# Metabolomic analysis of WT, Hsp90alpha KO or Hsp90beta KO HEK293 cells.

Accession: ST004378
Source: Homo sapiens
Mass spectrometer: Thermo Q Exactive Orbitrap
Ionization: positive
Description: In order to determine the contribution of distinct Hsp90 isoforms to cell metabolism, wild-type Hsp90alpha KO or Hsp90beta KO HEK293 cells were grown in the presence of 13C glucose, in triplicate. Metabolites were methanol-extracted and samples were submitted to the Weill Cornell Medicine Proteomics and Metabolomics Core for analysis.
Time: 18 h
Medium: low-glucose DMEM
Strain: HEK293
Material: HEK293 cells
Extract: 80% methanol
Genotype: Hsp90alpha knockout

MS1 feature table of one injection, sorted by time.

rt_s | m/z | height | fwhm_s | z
524 | 227.064 | 3.1e5 | 11 | -
524 | 182.088 | 2.4e5 | 15 | 1
524 | 548.154 | 1.4e5 | 12 | 1
524 | 225.072 | 1.4e5 | 115 | -
524 | 129.066 | 1.3e5 | 17 | -
524 | 182.071 | 1.2e5 | 20 | -
524 | 524.077 | 7.2e4 | 10 | -
524 | 208.075 | 6.9e4 | 71 | -
524 | 180.044 | 5.8e4 | 30 | -
524 | 203.223 | 5.4e4 | 30 | -
524 | 552.081 | 5.1e4 | 4 | -
524 | 286.119 | 4.9e4 | 9 | -
524 | 126.091 | 4.4e4 | 80 | -
524 | 195.123 | 4.1e4 | 52 | -
524 | 182.097 | 4.1e4 | 16 | -
524 | 428.164 | 3.9e4 | 16 | -
524 | 195.074 | 3.6e4 | 6 | -
524 | 111.092 | 3.5e4 | 46 | -
524 | 464.161 | 2.9e4 | 17 | -
525 | 361.059 | 2.0e5 | 12 | -
525 | 416.163 | 1.6e5 | 11 | 1
525 | 156.102 | 1.3e5 | 15 | -
525 | 514.134 | 1.2e5 | 11 | 1
525 | 351.103 | 9.4e4 | 11 | -
525 | 558.098 | 8.6e4 | 12 | -
525 | 268.060 | 6.9e4 | 17 | -
525 | 134.060 | 4.0e4 | 29 | -
525 | 229.070 | 3.9e4 | 10 | -
525 | 258.108 | 3.8e4 | 9 | -
525 | 390.066 | 3.8e4 | 12 | -
525 | 498.156 | 3.5e4 | 7 | -
525 | 169.133 | 3.2e4 | 49 | -
525 | 373.170 | 3.1e4 | 14 | -
525 | 188.176 | 3.1e4 | 52 | -
525 | 172.133 | 3.0e4 | 51 | -
527 | 355.042 | 3.8e5 | 11 | -
527 | 140.002 | 3.0e5 | 184 | -
527 | 333.060 | 2.2e5 | 11 | 1
527 | 394.181 | 1.5e5 | 14 | -
527 | 420.197 | 1.5e5 | 46 | -
